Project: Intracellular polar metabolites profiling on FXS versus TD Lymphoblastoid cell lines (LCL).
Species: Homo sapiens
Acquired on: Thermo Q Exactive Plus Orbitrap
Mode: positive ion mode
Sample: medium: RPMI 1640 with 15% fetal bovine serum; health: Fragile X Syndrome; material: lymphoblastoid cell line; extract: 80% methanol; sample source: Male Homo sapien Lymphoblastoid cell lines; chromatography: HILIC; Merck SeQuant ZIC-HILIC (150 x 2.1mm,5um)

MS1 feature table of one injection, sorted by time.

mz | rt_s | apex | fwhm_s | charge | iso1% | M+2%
405.009 | 545 | 2.7e5 | 12 | - | - | -
625.115 | 545 | 2.1e5 | 10 | 1 | 19 | -
276.119 | 545 | 1.3e5 | 12 | - | - | -
653.146 | 545 | 1.3e5 | 12 | 1 | 23 | -
222.116 | 545 | 8.6e4 | 22 | - | - | -
343.123 | 545 | 5.9e4 | 38 | - | - | -
646.040 | 545 | 3.5e4 | 10 | - | - | -
200.237 | 545 | 2.9e4 | 39 | - | - | -
213.123 | 545 | 2.5e4 | 10 | - | - | -
144.065 | 547 | 2.2e5 | 13 | - | - | -
168.065 | 547 | 1.6e5 | 13 | - | - | -
257.153 | 547 | 1.4e5 | 27 | - | - | -
615.154 | 547 | 1.0e5 | 10 | - | - | -
652.053 | 547 | 1.0e5 | 15 | - | - | -
208.100 | 547 | 9.7e4 | 36 | - | - | -
187.079 | 547 | 7.8e4 | 10 | - | - | -
360.149 | 547 | 5.6e4 | 35 | - | - | -
215.094 | 547 | 4.7e4 | 29 | - | - | -
140.118 | 547 | 4.5e4 | 272 | - | - | -
124.112 | 547 | 4.5e4 | 51 | - | - | -
274.092 | 547 | 3.9e4 | 7 | - | - | -
163.060 | 547 | 3.8e4 | 12 | - | - | -
417.376 | 547 | 3.5e4 | 25 | - | - | -
174.112 | 547 | 3.4e4 | 101 | - | - | -
519.178 | 547 | 3.1e4 | 7 | - | - | -
132.166 | 547 | 2.7e4 | 12 | - | - | -
324.059 | 548 | 2.0e5 | 10 | - | - | -
262.103 | 548 | 7.8e4 | 9 | - | - | -
339.264 | 548 | 5.9e4 | 30 | - | - | -
212.087 | 548 | 5.3e4 | 26 | - | - | -
172.146 | 548 | 3.1e4 | 46 | - | - | -
260.053 | 548 | 2.5e4 | 6 | - | - | -
284.196 | 550 | 2.0e5 | 30 | - | - | -
112.051 | 550 | 9.8e4 | 19 | - | - | -
212.105 | 550 | 7.4e4 | 25 | - | - | -
214.969 | 550 | 6.3e4 | 13 | - | - | -
267.173 | 550 | 5.1e4 | 30 | - | - | -
191.066 | 551 | 5.9e4 | 16 | - | - | -
227.223 | 551 | 4.8e4 | 19 | - | - | -
143.118 | 551 | 3.6e4 | 93 | - | - | -
224.164 | 551 | 3.3e4 | 88 | - | - | -
156.991 | 553 | 1.2e5 | 35 | - | - | -
279.686 | 553 | 4.2e4 | 20 | - | - | -
167.118 | 553 | 3.4e4 | 10 | - | - | -
305.136 | 553 | 2.5e4 | 15 | - | - | -
106.065 | 553 | 2.5e4 | 12 | - | - | -
139.018 | 554 | 3.2e5 | 43 | - | - | -
255.064 | 554 | 8.6e4 | 12 | - | - | -
198.017 | 554 | 2.8e4 | 23 | - | - | -
157.988 | 554 | 2.7e4 | 9 | - | - | -
228.196 | 554 | 2.7e4 | 29 | - | - | -
198.149 | 554 | 2.7e4 | 17 | - | - | -
165.112 | 554 | 2.5e4 | 7 | - | - | -
284.294 | 554 | 2.5e4 | 15 | - | - | -
236.073 | 554 | 2.5e4 | 6 | - | - | -
250.051 | 556 | 3.7e5 | 7 | - | - | -
203.223 | 556 | 3.4e5 | 7 | - | - | -
576.193 | 556 | 2.0e5 | 6 | - | - | -
128.954 | 556 | 1.5e5 | 12 | - | - | -
381.079 | 556 | 1.4e5 | 9 | - | - | -
146.165 | 556 | 9.9e4 | 9 | - | - | -
89.108 | 556 | 6.7e4 | 13 | - | - | -
122.006 | 556 | 5.8e4 | 23 | - | - | -
215.223 | 556 | 4.7e4 | 7 | - | - | -
445.162 | 556 | 4.5e4 | 12 | - | - | -
143.081 | 556 | 3.7e4 | 40 | - | - | -
120.972 | 556 | 3.1e4 | 7 | - | - | -
300.216 | 556 | 2.9e4 | 12 | - | - | -
228.037 | 556 | 2.8e4 | 9 | - | - | -
141.051 | 557 | 1.7e5 | 39 | - | - | -
137.046 | 557 | 7.3e4 | 15 | - | - | -
371.036 | 557 | 4.2e4 | 7 | - | - | -
184.169 | 557 | 2.7e4 | 35 | - | - | -
167.013 | 557 | 2.7e4 | 19 | - | - | -
138.066 | 557 | 2.5e4 | 16 | - | - | -
231.097 | 559 | 1.7e5 | 16 | - | - | -
349.054 | 559 | 1.6e5 | 12 | - | - | -
185.990 | 559 | 5.7e4 | 6 | - | - | -
91.030 | 559 | 3.9e4 | 61 | - | - | -
192.062 | 559 | 3.0e4 | 16 | - | - | -
142.948 | 560 | 2.2e5 | 29 | - | - | -
164.008 | 560 | 1.3e5 | 9 | - | - | -
262.907 | 560 | 7.8e4 | 25 | - | - | -
218.211 | 560 | 3.7e4 | 36 | - | - | -
285.200 | 560 | 3.1e4 | 19 | - | - | -
379.915 | 561 | 7.9e4 | 7 | - | - | -
174.087 | 561 | 2.8e4 | 13 | - | - | -
195.138 | 563 | 4.9e4 | 56 | - | - | -
130.164 | 563 | 4.0e4 | 19 | - | - | -
221.017 | 563 | 3.5e4 | 16 | - | - | -
105.074 | 563 | 2.6e4 | 20 | - | - | -
208.133 | 563 | 2.2e4 | 14 | - | - | -
236.149 | 563 | 2.1e4 | 7 | - | - | -
222.149 | 563 | 2.0e4 | 14 | - | - | -
263.087 | 564 | 5.2e4 | 14 | - | - | -
244.033 | 564 | 5.1e4 | 12 | - | - | -
456.840 | 564 | 3.8e4 | 20 | - | - | -
186.221 | 564 | 3.7e4 | 104 | - | - | -
141.102 | 564 | 3.3e4 | 35 | - | - | -
235.913 | 564 | 3.1e4 | 10 | - | - | -
